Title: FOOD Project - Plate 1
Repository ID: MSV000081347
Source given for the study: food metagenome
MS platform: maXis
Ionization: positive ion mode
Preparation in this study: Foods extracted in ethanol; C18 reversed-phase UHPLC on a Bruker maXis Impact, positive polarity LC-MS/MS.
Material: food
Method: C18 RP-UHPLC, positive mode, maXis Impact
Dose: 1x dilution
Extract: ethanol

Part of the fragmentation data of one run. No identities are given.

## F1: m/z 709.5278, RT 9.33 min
87.0446 / 4
99.0810 / 11
108.0876 / 18
115.0744 / 7
117.0906 / 22
118.0947 / 4
125.0008 / 3
137.1065 / 11
157.1224 / 14
166.1302 / 6
175.1339 / 23
184.0735 / 100
185.0788 / 6
186.0791 / 7
186.1234 / 7
195.1505 / 8
204.1546 / 3
233.1768 / 16
291.2124 / 4
367.2709 / 3
389.2551 / 5
390.2576 / 4
429.2848 / 5
447.2968 / 11
505.3347 / 8
571.4695 / 3
575.5016 / 24
621.4200 / 4
679.4636 / 6
706.5384 / 9
707.5444 / 4

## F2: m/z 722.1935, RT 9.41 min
95.0861 / 4
117.0907 / 5
135.1180 / 4
136.1212 / 3
175.1328 / 4
184.0742 / 15
238.2264 / 4
266.2576 / 4
309.2998 / 6
380.2458 / 3
409.2677 / 4
409.7701 / 3
438.2904 / 3
447.2933 / 3
467.3128 / 4
496.8352 / 3
549.4911 / 3
575.5048 / 10
576.5077 / 21
577.5110 / 100
578.5146 / 42
579.5200 / 5
621.4162 / 3

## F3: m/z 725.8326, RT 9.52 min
86.0973 / 3
117.0914 / 8
157.1202 / 4
175.1329 / 4
184.0740 / 100
409.2698 / 3
438.2908 / 4
438.7902 / 4
447.2973 / 6
467.3073 / 4
505.3326 / 4
563.3776 / 3
575.5059 / 3
621.4255 / 5
679.4577 / 5
725.8353 / 24

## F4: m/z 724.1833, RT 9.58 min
99.0797 / 16
108.0841 / 14
115.0759 / 33
117.0914 / 53
157.1036 / 20
157.1247 / 13
175.1319 / 43
184.0740 / 100
186.1246 / 17
215.1466 / 24
233.1750 / 32
313.1984 / 13
351.2256 / 25
371.2373 / 14
380.2434 / 20
380.7519 / 15
389.2533 / 42
409.2704 / 39
409.7623 / 16
438.2897 / 37
438.7903 / 18
439.2936 / 14
447.2937 / 48
448.3009 / 15
467.3096 / 28
467.8111 / 13
496.3284 / 31
496.8338 / 25
505.3355 / 41
525.3514 / 26
549.4855 / 21
554.3693 / 13
563.3777 / 29
621.4170 / 30
622.4223 / 15
679.4517 / 39

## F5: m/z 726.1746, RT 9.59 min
175.1328 / 3
184.0737 / 100
185.0773 / 3
380.2430 / 3
389.2538 / 3
409.2688 / 4
438.2898 / 4
447.2921 / 5
467.3054 / 3
467.8106 / 3
496.3312 / 4
505.3370 / 4
563.3751 / 3
679.4598 / 4
726.1656 / 17

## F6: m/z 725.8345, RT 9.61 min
117.0912 / 8
175.1334 / 3
184.0737 / 100
186.1253 / 4
233.1750 / 4
380.2475 / 6
389.2520 / 9
409.2672 / 5
409.7663 / 4
438.2897 / 9
438.7873 / 3
447.2927 / 8
467.3110 / 8
496.3330 / 6
505.3356 / 7
506.3375 / 3
525.3573 / 6
563.3721 / 7
621.4222 / 5
679.4631 / 9
725.8338 / 45

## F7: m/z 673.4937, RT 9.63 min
95.0846 / 2
109.1019 / 2
121.1027 / 3
135.1165 / 3
155.0137 / 3
184.0737 / 23
219.2132 / 3
237.2271 / 5
265.2525 / 4
311.2600 / 4
337.2339 / 7
337.2709 / 2
338.2376 / 4
339.2909 / 5
393.2606 / 4
575.5035 / 47
576.4526 / 2
576.5072 / 20
577.5121 / 6
671.5005 / 2
673.5030 / 100

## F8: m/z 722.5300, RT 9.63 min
99.0805 / 20
108.0879 / 19
117.0915 / 57
157.1230 / 23
175.1335 / 55
184.0735 / 65
186.1237 / 37
233.1766 / 29
313.1976 / 31
351.2274 / 22
380.2471 / 37
380.7519 / 27
389.2522 / 38
409.2693 / 45
409.7720 / 29
438.2881 / 56
438.7928 / 37
439.2912 / 24
447.2929 / 64
448.2998 / 19
467.3111 / 60
467.8144 / 25
496.3338 / 60
496.8324 / 32
505.3382 / 46
525.3532 / 42
525.8540 / 41
563.3787 / 41
576.5074 / 26
577.5065 / 42
578.5145 / 100
583.3953 / 24
583.8953 / 21
621.4162 / 28
679.4607 / 38
680.4661 / 18

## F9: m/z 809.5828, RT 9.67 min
146.9819 / 4
184.0743 / 9
235.0843 / 100
236.0878 / 7
337.2728 / 3
549.4941 / 3
575.5034 / 5
807.5707 / 3
809.5818 / 18

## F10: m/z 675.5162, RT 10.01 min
95.0852 / 4
97.1029 / 3
109.1020 / 5
121.1010 / 6
135.1153 / 4
149.1355 / 3
155.0097 / 5
184.0748 / 100
237.2220 / 7
265.2500 / 6
311.2571 / 7
312.2621 / 3
337.2339 / 8
339.2960 / 7
340.2959 / 3
393.2621 / 4
575.4244 / 3
575.5047 / 71
576.5076 / 23
577.5096 / 6
673.5111 / 6
675.5168 / 46

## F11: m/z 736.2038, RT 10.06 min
99.0807 / 8
108.0870 / 8
115.0735 / 8
117.0910 / 17
157.1238 / 10
175.1335 / 19
184.0735 / 100
185.0772 / 8
186.1263 / 7
233.1771 / 11
313.2004 / 4
351.2258 / 8
371.2428 / 4
380.2469 / 7
389.2510 / 11
409.2680 / 13
438.2895 / 16
438.7941 / 5
447.2922 / 15
467.3098 / 17
467.8124 / 7
496.3296 / 11
496.8301 / 8
505.3343 / 15
525.3524 / 8
549.4869 / 10
550.4971 / 5
554.3713 / 8
554.8717 / 5
563.3801 / 11
583.3918 / 6
621.4207 / 12
679.4620 / 8
680.4641 / 4
732.5482 / 5
733.5544 / 8

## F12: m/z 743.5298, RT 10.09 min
117.0913 / 5
184.0742 / 100
185.0778 / 4
496.3320 / 4
505.3338 / 4
737.5038 / 3

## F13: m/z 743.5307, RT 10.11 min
117.0912 / 7
175.1333 / 4
184.0739 / 100
185.0773 / 4
186.1246 / 3
380.2484 / 4
389.2517 / 6
409.2676 / 5
438.2884 / 6
447.2936 / 7
467.3089 / 6
467.8143 / 4
496.3349 / 5
496.8332 / 3
505.3364 / 4
525.3526 / 4
563.3781 / 5
621.4169 / 5
679.4608 / 5
737.5021 / 6

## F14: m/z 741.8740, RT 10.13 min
117.0910 / 15
157.1048 / 6
157.1226 / 7
175.1332 / 13
184.0737 / 100
186.1247 / 6
233.1761 / 10
313.1989 / 7
351.2265 / 7
371.2434 / 9
380.2481 / 13
389.2551 / 12
409.2678 / 14
409.7699 / 5
438.2876 / 15
438.7909 / 10
447.2937 / 16
467.3096 / 19
467.8113 / 10
468.3126 / 5
496.3325 / 13
496.8335 / 12
505.3359 / 14
506.3398 / 5
525.3530 / 14
525.8552 / 12
554.3730 / 7
554.8735 / 6
563.3750 / 12
583.3948 / 8
621.4208 / 11
622.4200 / 5
679.4590 / 11
680.4639 / 5
737.5013 / 14
738.5022 / 6

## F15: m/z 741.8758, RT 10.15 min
99.0812 / 11
117.0913 / 24
157.1031 / 8
157.1228 / 11
175.1344 / 19
184.0741 / 100
186.1246 / 9
233.1755 / 13
313.2012 / 11
351.2263 / 10
380.2477 / 16
380.7508 / 9
389.2517 / 16
409.2672 / 27
409.7686 / 11
438.2881 / 29
438.7925 / 16
447.2927 / 26
467.3103 / 33
467.8149 / 19
496.3310 / 26
496.8321 / 17
497.3366 / 8
505.3349 / 24
525.3524 / 23
525.8528 / 13
554.3725 / 14
554.8748 / 9
563.3763 / 19
583.3965 / 12
612.4133 / 9
621.4184 / 22
679.4615 / 21
680.4650 / 9
737.5010 / 25
738.5047 / 11

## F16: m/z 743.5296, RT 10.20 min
117.0915 / 9
157.1224 / 4
175.1341 / 8
184.0739 / 100
185.0774 / 5
186.1243 / 4
233.1756 / 4
380.2487 / 6
389.2524 / 6
409.2686 / 7
438.2891 / 8
438.7905 / 4
447.2914 / 9
467.3098 / 8
467.8123 / 3
496.3328 / 7
496.8318 / 3
505.3352 / 8
525.3524 / 5
525.8555 / 4
554.3702 / 4
563.3773 / 6
621.4193 / 7
679.4610 / 8
737.5031 / 8

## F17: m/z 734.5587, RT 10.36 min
87.0458 / 7
99.0814 / 5
108.0866 / 11
115.0747 / 6
117.0906 / 25
137.1072 / 10
157.1229 / 14
175.1346 / 19
177.1195 / 7
184.0738 / 100
185.0750 / 7
186.1257 / 8
215.1450 / 6
233.1762 / 10
291.2159 / 6
331.2095 / 5
351.2300 / 6
371.2414 / 7
380.2458 / 6
389.2520 / 12
409.2683 / 15
438.2902 / 18
447.2923 / 13
448.2958 / 8
467.3119 / 12
467.8081 / 7
496.3333 / 8
496.8300 / 6
505.3363 / 13
506.3393 / 7
525.3552 / 7
563.3743 / 11
564.3829 / 5
621.4218 / 12
679.4612 / 13
680.4811 / 5

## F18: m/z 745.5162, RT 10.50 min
99.0809 / 8
117.0914 / 23
157.1041 / 8
175.1326 / 20
184.0742 / 81
186.1239 / 11
233.1790 / 8
244.1709 / 10
265.2522 / 13
308.2979 / 9
380.2496 / 15
380.7462 / 9
389.2564 / 15
409.2666 / 22
438.2895 / 28
438.7917 / 18
447.2940 / 21
467.3117 / 23
467.8138 / 11
496.3325 / 26
496.8395 / 14
505.3354 / 11
506.3385 / 9
525.3533 / 14
525.8646 / 10
554.3769 / 12
554.8693 / 10
583.8997 / 9
603.5378 / 98
604.5422 / 30
605.5439 / 11
621.4193 / 17
622.4236 / 11
679.4571 / 16
737.5035 / 18
745.5173 / 100

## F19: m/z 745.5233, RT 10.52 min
117.0911 / 13
175.1360 / 12
184.0746 / 69
185.0769 / 7
186.1259 / 9
233.1758 / 11
265.2535 / 7
308.2957 / 8
313.1990 / 8
351.2280 / 7
389.2541 / 13
409.2689 / 18
409.7687 / 9
438.2885 / 16
438.7917 / 14
447.2877 / 8
467.3137 / 17
467.8119 / 9
496.3389 / 17
496.8336 / 7
505.3323 / 17
525.3519 / 17
525.8565 / 7
554.3753 / 11
563.3794 / 9
583.3940 / 9
603.5350 / 100
604.5396 / 45
605.5430 / 13
612.4127 / 6
621.4274 / 11
622.4235 / 8
679.4597 / 20
680.4542 / 8
737.5011 / 9
745.5184 / 96

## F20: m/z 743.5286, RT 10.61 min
99.0808 / 5
115.0763 / 5
117.0912 / 10
120.9670 / 8
157.1036 / 4
157.1242 / 6
164.0083 / 8
175.1344 / 9
184.0741 / 20
186.1243 / 6
233.1749 / 6
265.2548 / 8
308.2939 / 5
339.2943 / 6
380.2476 / 7
389.2576 / 7
409.2659 / 5
438.2906 / 10
447.2884 / 7
467.3065 / 11
467.8092 / 5
496.3296 / 6
505.3385 / 7
525.3506 / 5
525.8511 / 5
554.3712 / 5
563.3814 / 4
577.5130 / 5
583.3895 / 5
603.5375 / 100
604.5396 / 36
605.5450 / 6
621.4133 / 5
679.4628 / 6
737.5076 / 8
740.5214 / 8

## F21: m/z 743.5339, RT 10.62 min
97.1029 / 4
115.0776 / 5
117.0900 / 6
120.9664 / 8
157.1246 / 8
164.0090 / 11
175.1331 / 6
184.0745 / 29
186.1238 / 9
233.1738 / 4
265.2530 / 11
308.2983 / 10
339.2928 / 10
351.2309 / 4
380.2451 / 5
389.2502 / 5
409.2696 / 7
438.2913 / 9
447.2910 / 8
467.3104 / 10
467.8140 / 5
496.3279 / 6
496.8282 / 4
505.3376 / 8
525.3463 / 5
563.3795 / 6
577.5187 / 8
578.5190 / 5
599.4968 / 6
603.5380 / 100
604.5390 / 43
605.5419 / 9
621.4249 / 6
679.4643 / 6
737.4933 / 5
740.5265 / 10

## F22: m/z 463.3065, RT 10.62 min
463.3070 / 100

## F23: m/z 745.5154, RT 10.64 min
81.0714 / 4
95.0871 / 4
97.0970 / 5
99.0806 / 5
117.0922 / 8
175.1340 / 5
184.0743 / 33
186.1265 / 6
265.2538 / 20
308.2970 / 5
322.1966 / 4
339.2859 / 8
380.2458 / 4
389.2542 / 5
409.2644 / 13
438.2886 / 15
438.7904 / 4
447.2992 / 6
467.3132 / 11
496.3318 / 6
496.8328 / 5
505.3379 / 4
525.3534 / 10
525.8521 / 4
554.3734 / 5
554.8699 / 4
583.3984 / 6
583.9054 / 4
603.5360 / 100
604.5395 / 44
605.5482 / 13
621.4314 / 4
679.4598 / 7
737.4999 / 6
738.5101 / 5
745.5133 / 37

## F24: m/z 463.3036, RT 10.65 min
354.6628 / 11
463.3044 / 100

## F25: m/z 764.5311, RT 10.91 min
117.0912 / 7
175.1329 / 4
184.0737 / 98
185.0777 / 14
186.1261 / 3
233.1755 / 4
351.2259 / 4
380.2478 / 7
380.7465 / 3
389.2518 / 9
409.2676 / 9
409.7693 / 3
438.2899 / 11
438.7923 / 7
447.2947 / 7
467.3094 / 12
467.8075 / 4
496.3326 / 10
505.3337 / 5
525.3551 / 10
525.8600 / 5
554.3749 / 6
554.8776 / 5
563.3744 / 6
583.3947 / 4
583.8956 / 4
612.4109 / 4
621.4206 / 7
679.4612 / 9
737.5035 / 8
761.5927 / 7
764.5297 / 100

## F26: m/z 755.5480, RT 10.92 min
99.0809 / 3
108.0872 / 5
117.0909 / 13
157.1054 / 7
157.1222 / 7
175.1342 / 10
184.0735 / 100
186.1261 / 5
233.1733 / 4
331.2122 / 3
342.2237 / 4
351.2293 / 7
371.2409 / 4
380.2505 / 13
380.7479 / 4
389.2509 / 6
409.2686 / 16
438.2886 / 18
438.7940 / 9
447.2912 / 11
467.3097 / 16
467.8112 / 5
496.3312 / 16
496.8333 / 7
505.3313 / 7
525.3530 / 11
525.8567 / 7
554.3727 / 9
563.3741 / 8
583.3969 / 6
583.8971 / 4
612.4142 / 4
612.9135 / 4
621.4183 / 8
679.4617 / 6
737.5049 / 6

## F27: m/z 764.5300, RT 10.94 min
99.0818 / 4
117.0914 / 8
157.1056 / 3
175.1336 / 5
184.0739 / 88
185.0782 / 12
186.1248 / 6
233.1772 / 3
313.1993 / 4
331.2123 / 3
380.2481 / 7
380.7494 / 3
389.2513 / 6
409.2672 / 10
409.7711 / 4
438.2896 / 11
438.7927 / 5
447.2942 / 9
467.3102 / 11
467.8118 / 4
496.3311 / 11
496.8356 / 3
505.3374 / 6
525.3539 / 8
525.8543 / 4
554.3738 / 6
554.8779 / 4
563.3811 / 4
583.3954 / 5
583.8965 / 3
621.4172 / 7
679.4637 / 6
737.5065 / 8
761.5898 / 8
762.5965 / 3
764.5305 / 100

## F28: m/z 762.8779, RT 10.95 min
117.0910 / 4
175.1334 / 4
184.0742 / 100
185.0774 / 6
389.2491 / 3
409.2675 / 5
438.2909 / 6
447.2944 / 6
467.3136 / 6
496.3318 / 7
505.3336 / 4
525.3540 / 4
554.3745 / 3
563.3750 / 3
621.4203 / 4
679.4688 / 4
737.5046 / 4
760.5873 / 11

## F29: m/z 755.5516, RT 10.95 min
108.0872 / 6
115.0762 / 4
117.0919 / 19
157.1049 / 6
175.1338 / 16
184.0739 / 100
186.1237 / 9
233.1763 / 6
313.2007 / 6
331.2086 / 5
351.2277 / 10
371.2417 / 5
380.2487 / 10
380.7496 / 6
389.2520 / 10
409.2664 / 12
409.7713 / 6
438.2897 / 18
438.7894 / 13
447.2961 / 17
467.3101 / 22
467.8147 / 8
496.3328 / 19
496.8288 / 9
505.3341 / 12
525.3535 / 12
525.8545 / 6
554.3727 / 9
554.8775 / 5
563.3782 / 11
583.3970 / 7
612.4199 / 8
621.4195 / 7
679.4591 / 9
680.4592 / 5
737.5083 / 8

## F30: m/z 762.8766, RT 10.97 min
117.0920 / 4
175.1336 / 3
184.0742 / 100
185.0773 / 6
380.2502 / 4
389.2525 / 5
409.2677 / 4
438.2892 / 6
447.2942 / 5
467.3107 / 6
467.8119 / 3
496.3326 / 7
505.3369 / 4
525.3506 / 5
525.8552 / 3
554.3747 / 4
563.3776 / 4
621.4182 / 4
679.4626 / 4
737.5054 / 6
760.5866 / 9

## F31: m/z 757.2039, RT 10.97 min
99.0803 / 3
115.0765 / 6
117.0912 / 12
157.1230 / 5
175.1330 / 8
184.0741 / 100
185.0773 / 5
186.1256 / 6
233.1761 / 5
371.2431 / 3
380.2470 / 7
389.2507 / 5
409.2693 / 10
409.7699 / 4
438.2894 / 9
438.7945 / 6
447.2945 / 11
467.3112 / 9
467.8129 / 6
496.3325 / 9
496.8381 / 4
505.3369 / 8
525.3557 / 6
525.8542 / 5
554.3710 / 5
563.3779 / 6
621.4199 / 6
679.4642 / 6
737.5051 / 7

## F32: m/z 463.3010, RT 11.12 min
242.2866 / 15
463.3033 / 100

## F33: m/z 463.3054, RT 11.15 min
71.0863 / 9
242.2795 / 8
463.3038 / 100

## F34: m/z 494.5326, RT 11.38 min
242.2513 / 5
494.5318 / 100

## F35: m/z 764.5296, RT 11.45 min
99.0801 / 3
117.0925 / 6
120.9654 / 3
175.1337 / 7
184.0739 / 100
185.0781 / 17
244.1682 / 4
351.2222 / 5
371.2407 / 3
389.2527 / 5
409.2669 / 4
438.2892 / 4
438.7912 / 4
447.2936 / 3
467.3138 / 4
467.8154 / 5
496.3271 / 5
496.8284 / 5
505.3409 / 4
525.3564 / 4
525.8519 / 4
554.3778 / 4
563.3745 / 4
583.3957 / 4
621.4229 / 3
625.5259 / 4
679.4625 / 4
737.4979 / 4
760.5964 / 3
761.5872 / 7
764.5300 / 94

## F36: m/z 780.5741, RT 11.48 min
99.0810 / 28
117.0911 / 60
146.9821 / 63
157.1226 / 33
175.1341 / 45
186.1250 / 46
215.1470 / 26
233.1764 / 28
331.2085 / 26
380.2469 / 61
389.2508 / 38
409.2669 / 68
409.7701 / 28
438.2900 / 100
438.7912 / 56
447.2919 / 50
467.3109 / 95
467.8102 / 42
496.3311 / 72
496.8366 / 49
505.3309 / 39
525.3521 / 53
525.8544 / 38
554.3727 / 51
554.8731 / 31
563.3733 / 38
577.5180 / 29
583.3934 / 40
583.8961 / 29
599.5029 / 34
612.4142 / 32
612.9156 / 28
621.4205 / 33
679.4615 / 35
723.4908 / 42
737.5004 / 47

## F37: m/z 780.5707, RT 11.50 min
117.0915 / 31
146.9829 / 60
157.1039 / 25
175.1328 / 37
186.1229 / 43
233.1750 / 26
313.1984 / 24
371.2415 / 25
380.2461 / 54
380.7486 / 33
389.2522 / 36
409.2675 / 74
409.7702 / 48
438.2872 / 85
438.7928 / 52
447.2929 / 48
467.3088 / 100
467.8124 / 54
496.3316 / 74
496.8316 / 57
505.3351 / 40
525.3500 / 93
525.8550 / 51
554.3748 / 70
554.8768 / 48
563.3776 / 36
583.3917 / 42
583.8945 / 30
599.5013 / 39
612.4156 / 33
612.9201 / 25
621.4189 / 25
641.4365 / 25
679.4639 / 40
723.4941 / 44
737.5044 / 47

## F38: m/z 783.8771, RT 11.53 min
99.0815 / 2
117.0914 / 3
146.9825 / 5
157.1058 / 3
175.1322 / 3
184.0733 / 6
186.1243 / 3
233.1751 / 3
380.2454 / 3
380.7480 / 2
389.2526 / 4
409.2678 / 6
409.7729 / 3
438.2901 / 6
438.7930 / 4
447.2940 / 5
467.3111 / 9
467.8121 / 5
496.3318 / 7
496.8315 / 4
505.3377 / 4
525.3533 / 6
525.8563 / 5
554.3741 / 5
554.8795 / 3
563.3791 / 4
583.3949 / 3
583.9006 / 3
599.5041 / 3
612.4141 / 3
621.4173 / 3
679.4592 / 5
723.4969 / 4
737.5054 / 5
738.5075 / 2
783.8773 / 100

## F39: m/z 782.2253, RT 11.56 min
117.0916 / 48
146.9824 / 46
157.1053 / 24
157.1222 / 25
175.1332 / 38
184.0735 / 50
233.1766 / 27
351.2260 / 23
371.2435 / 31
380.2474 / 73
389.2525 / 51
409.2682 / 63
438.2898 / 100
438.7930 / 37
447.2942 / 54
467.3086 / 99
467.8100 / 34
496.3320 / 88
496.8328 / 43
505.3345 / 47
525.3504 / 57
525.8554 / 40
554.3757 / 52
554.8798 / 25
563.3775 / 50
583.3939 / 46
583.8972 / 24
599.5051 / 24
612.4189 / 38
621.4166 / 45
641.4344 / 21
679.4619 / 54
680.4640 / 23
723.4930 / 36
737.5055 / 63
738.5058 / 25

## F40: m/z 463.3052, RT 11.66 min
242.2834 / 10
463.3000 / 100
